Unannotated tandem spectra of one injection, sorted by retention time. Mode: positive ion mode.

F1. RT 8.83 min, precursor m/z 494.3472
494.348:100
476.337:49
458.327:10
440.315:3
266.212:6
178.158:3
112.112:91

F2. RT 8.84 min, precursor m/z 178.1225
178.123:100
119.049:43
91.054:12

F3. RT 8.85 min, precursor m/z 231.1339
103.075:40
102.068:100
101.060:56
87.044:24
85.065:3

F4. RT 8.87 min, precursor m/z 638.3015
363.163:4
345.154:13
259.118:25
241.107:17
191.002:3
187.013:4
173.081:18
155.070:100
105.055:4
87.044:19

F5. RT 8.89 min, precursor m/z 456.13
456.132:100
423.241:4
420.154:92
384.178:7
296.919:3
282.328:3
107.085:4

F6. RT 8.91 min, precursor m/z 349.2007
349.199:100
331.190:68
313.180:29
303.195:28
285.184:35
275.164:36
269.191:14
267.174:13
261.148:14
257.153:84
253.159:13
247.096:25
229.123:31
221.117:30
219.101:41
215.142:12
211.148:26
203.107:14
197.133:13
193.086:36
173.133:12
159.117:23
145.102:12
123.080:35
119.086:14
109.101:24
107.086:23
95.086:14

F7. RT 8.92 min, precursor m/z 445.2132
445.213:43
389.152:69
377.230:6
333.088:100
291.078:33
263.047:5
197.036:12

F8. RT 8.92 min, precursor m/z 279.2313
279.231:100
261.220:17
261.185:7
261.150:6
219.138:7
219.057:6
161.132:8
159.117:9
149.133:8
149.023:38
147.117:8
135.117:22
133.101:27
127.112:8
123.117:19
121.101:26
113.096:36
111.081:8
109.101:46
107.086:9
105.070:9
95.086:72
93.070:20
85.101:23
85.065:6
81.070:85
80.948:40
79.054:15

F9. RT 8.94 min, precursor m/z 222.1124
222.113:100
178.123:41
163.075:8
163.039:27
135.044:12
119.049:36
118.042:2
91.054:14

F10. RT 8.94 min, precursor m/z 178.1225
178.123:100
150.027:1
119.049:41
91.054:12

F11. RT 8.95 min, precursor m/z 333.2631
279.232:100
261.221:15
203.127:9
187.133:18
183.138:8
169.122:11
165.128:11
153.127:10
149.133:11
147.117:13
139.112:13
137.132:8
135.117:24
133.101:16
127.112:19
123.117:21
121.101:25
119.086:10
113.096:25
109.101:35
107.086:14
95.086:51
93.070:18
85.101:18
85.065:16
83.086:9
81.070:55
79.054:11

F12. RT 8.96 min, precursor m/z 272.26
272.258:33
254.248:100
100.076:13
86.060:5

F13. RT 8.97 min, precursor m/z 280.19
280.191:32
154.123:29
137.096:5
126.091:100
113.060:4
109.101:27
109.065:66
95.085:4
81.070:71
79.055:14

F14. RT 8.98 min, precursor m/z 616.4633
233.175:11
175.133:33
140.068:4
117.091:100
115.075:12
101.096:3

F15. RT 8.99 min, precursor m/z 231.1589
231.159:52
217.143:4
213.127:3
185.154:5
181.122:8
163.112:28
153.127:77
145.101:15
135.117:100
121.101:12
115.076:4
109.101:8
107.086:21
97.065:31
95.086:13
95.049:3
93.070:15
83.086:4
81.070:16
79.054:11

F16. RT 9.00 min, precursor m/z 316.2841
298.272:4
280.263:100
278.247:11
275.124:5
262.252:4
260.236:5
250.253:21
236.920:3
109.101:5
107.085:3
97.101:3
95.086:6
81.070:4

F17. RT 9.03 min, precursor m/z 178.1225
178.123:100
119.049:44
91.054:11

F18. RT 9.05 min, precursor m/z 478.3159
478.316:86
460.305:36
442.297:5
178.159:3
112.112:100

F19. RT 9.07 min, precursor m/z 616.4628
447.347:9
233.175:16
175.133:41
117.091:100
115.075:13
99.081:5

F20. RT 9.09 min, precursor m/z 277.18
277.179:78
235.169:100
179.107:14

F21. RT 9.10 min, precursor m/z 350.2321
350.232:8
333.206:17
315.197:20
301.179:100
287.199:5
283.169:30
259.169:10
255.175:22
245.117:5
231.138:13
227.107:7
217.123:28
199.112:16
189.128:17
181.086:22
171.117:43
161.096:19
157.101:11
143.085:11
133.101:58
125.060:11
123.080:8
121.101:5
121.064:7
119.086:30
113.060:15
95.086:15
93.070:9

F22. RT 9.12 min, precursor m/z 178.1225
178.123:100
119.049:41
91.054:12

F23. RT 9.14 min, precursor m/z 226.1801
226.180:100
208.170:9
198.186:8
181.159:10
181.118:14
180.175:63
173.132:10
166.094:7
163.148:30
162.007:16
161.970:6
143.997:9
138.128:5
135.117:5
124.112:6
121.101:12
117.980:7
114.956:6
111.080:5
107.086:18
97.101:13
97.065:7
95.086:17
93.070:12
91.054:11
84.960:14
83.086:20
81.070:20

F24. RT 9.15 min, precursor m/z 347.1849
347.184:100
329.209:8
329.174:7
311.164:4
301.179:19
283.169:25
269.152:8
257.190:8
255.174:24
239.181:7
237.163:7
231.102:8
215.143:6
213.128:6
199.112:8
192.922:5
187.112:6
185.096:5
183.117:18
171.117:7
159.117:26
157.102:7
121.101:6
109.101:5
109.065:5
107.086:6
95.086:9
80.948:20

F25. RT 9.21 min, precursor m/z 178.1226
178.123:100
119.049:42
91.054:13

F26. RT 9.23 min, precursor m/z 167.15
143.997:5
125.986:5
120.981:3
102.970:15
84.960:100

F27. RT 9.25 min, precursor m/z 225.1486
225.149:93
193.122:40
180.115:100
179.107:28
167.107:6
165.127:8
165.091:76
164.083:6
161.097:7
151.112:4
149.097:8
137.096:14
133.101:20
125.071:7
124.087:6
121.101:4
119.086:4
107.086:10
105.070:8
101.950:5
93.070:4
75.044:4

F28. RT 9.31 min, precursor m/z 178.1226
178.123:100
119.049:41
91.054:12

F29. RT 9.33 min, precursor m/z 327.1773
327.178:49
251.000:3
174.992:17
98.984:100

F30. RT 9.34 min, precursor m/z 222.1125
222.112:100
178.123:41
163.075:9
163.039:36
135.044:15
119.049:47
107.050:2
105.086:2
99.919:2
91.054:15

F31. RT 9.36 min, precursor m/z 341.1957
323.185:18
285.133:6
267.122:100
163.112:28
161.081:4
159.081:5
149.060:38
119.070:8
107.049:41
101.060:11
83.049:9

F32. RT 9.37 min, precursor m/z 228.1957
228.196:15
211.169:11
193.159:34
175.148:74
151.148:12
149.133:8
147.117:13
137.096:9
135.117:8
133.101:24
123.117:9
123.080:6
121.101:6
119.086:19
111.117:4
111.080:12
109.101:68
107.086:9
105.070:7
97.101:29
97.065:9
95.086:100
93.070:13
91.054:5
85.065:6
83.086:40
81.070:42
79.054:5

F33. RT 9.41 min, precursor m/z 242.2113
242.211:100
225.185:10
210.185:29
193.159:3
192.176:1
175.148:11
149.132:2
147.116:6
133.101:7
130.159:2
123.116:2
121.101:1
119.085:7
111.080:2
109.101:15
107.086:5
105.070:1
98.096:2
97.102:5
97.065:2
95.086:23
93.070:7
91.928:2
91.054:1
83.086:10
81.070:14
79.054:2

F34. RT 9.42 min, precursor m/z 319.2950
301.216:8
301.181:4
283.205:8
255.243:5
242.211:100
210.185:13
171.117:3
157.101:4
133.101:3
123.117:3
119.086:4
109.101:4
95.086:10
93.070:3
81.070:4

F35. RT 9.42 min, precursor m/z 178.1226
178.123:100
119.049:43
91.054:13

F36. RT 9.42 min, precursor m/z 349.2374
349.236:18
331.225:5
331.189:12
317.213:9
299.200:6
257.190:5
177.164:100
175.148:12
149.096:6
147.117:11
145.101:10
141.054:21
135.117:27
133.102:6
131.086:10
125.096:18
123.117:11
121.101:78
119.086:11
109.101:26
107.086:59
105.070:6
97.101:6
95.085:50
93.070:36
91.054:9
83.085:9
81.070:24

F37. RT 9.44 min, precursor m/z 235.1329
235.133:17
217.122:13
189.127:3
179.106:3
179.070:100
151.076:4
149.060:4
133.101:3
133.065:4

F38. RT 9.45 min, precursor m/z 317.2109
317.211:100
299.201:32
281.190:14
257.191:12
239.179:11
215.143:14
197.133:22
183.117:11
173.133:22
161.133:50
147.117:12
145.101:13
139.112:34
135.117:29
133.101:33
129.054:10
121.101:30
119.086:26
111.044:36
109.101:28
107.086:25
105.070:14
101.060:26
97.101:12
95.086:25
93.070:12
83.086:11
81.070:12

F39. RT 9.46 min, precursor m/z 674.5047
233.174:17
175.133:38
117.091:100
115.075:11

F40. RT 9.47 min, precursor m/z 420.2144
420.215:100
311.055:5
259.130:86
241.120:25
184.074:7
141.980:5
119.086:6

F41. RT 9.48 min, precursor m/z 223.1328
223.133:69
205.122:9
191.107:17
177.128:6
167.070:100
163.112:30
153.055:97
149.096:5
149.023:12
145.101:18
135.117:6
135.044:5
121.065:63
107.085:8
93.070:8

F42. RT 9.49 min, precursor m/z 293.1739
293.173:100
275.165:31
261.148:28
243.138:12
233.154:25
225.111:61
215.143:10
207.102:10
201.127:39
183.116:11
173.132:29
173.095:10
171.117:10
161.133:11
159.117:34
147.117:9
147.081:41
145.101:13
135.117:9
135.081:12
133.101:9
133.065:14
131.086:12
119.085:11
107.086:13
95.086:10
93.070:10
81.070:57

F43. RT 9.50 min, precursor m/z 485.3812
485.381:100
453.247:19
358.819:1
119.086:1
106.985:1

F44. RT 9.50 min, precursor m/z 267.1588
267.159:80
249.148:4
235.133:73
221.154:13
211.096:47
208.146:8
207.138:12
193.122:7
193.085:12
189.127:12
179.143:16
179.070:4
165.128:7
165.091:100
161.133:4
151.075:13
147.117:7
137.060:12
135.117:4
135.081:17
123.080:25
121.101:4
119.085:10
109.065:9
107.085:8
105.070:8
95.086:12
93.070:4

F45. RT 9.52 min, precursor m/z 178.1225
178.123:100
119.049:45
91.054:13

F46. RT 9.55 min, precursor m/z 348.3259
348.327:100
119.086:23
112.112:96
91.054:14

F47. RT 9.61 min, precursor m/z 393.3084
393.308:100
335.303:52
290.245:35
268.264:24
161.133:2
149.023:2
126.053:40

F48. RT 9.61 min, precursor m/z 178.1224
178.123:100
119.049:42
91.054:12

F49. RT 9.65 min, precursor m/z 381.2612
381.261:100
363.320:1
173.079:5
171.063:31
147.117:1
145.043:5
129.048:4
119.086:1
112.112:1
105.070:1
95.086:1
81.070:1

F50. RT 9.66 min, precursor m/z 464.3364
464.337:98
446.327:16
207.138:18
191.179:8
151.097:7
149.132:3
135.117:17
133.086:3
121.101:4
112.112:100
107.085:4
95.086:3
89.060:4
83.086:4

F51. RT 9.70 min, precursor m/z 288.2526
288.253:22
270.245:4
227.201:22
165.114:6
106.086:100
88.076:56

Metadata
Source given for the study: environmental samples
Instrument: Q Exactive
Study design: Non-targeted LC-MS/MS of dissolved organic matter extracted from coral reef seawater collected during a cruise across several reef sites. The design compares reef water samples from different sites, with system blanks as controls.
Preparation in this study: Seawater dissolved organic matter extracted by solid phase extraction on PPL cartridges; analysed by LC-MS/MS on a Q Exactive.
Material: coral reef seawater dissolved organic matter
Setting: coral reef
Extract: PPL solid phase extraction
Dataset: Coral Reef DOM - HRAMP
Repository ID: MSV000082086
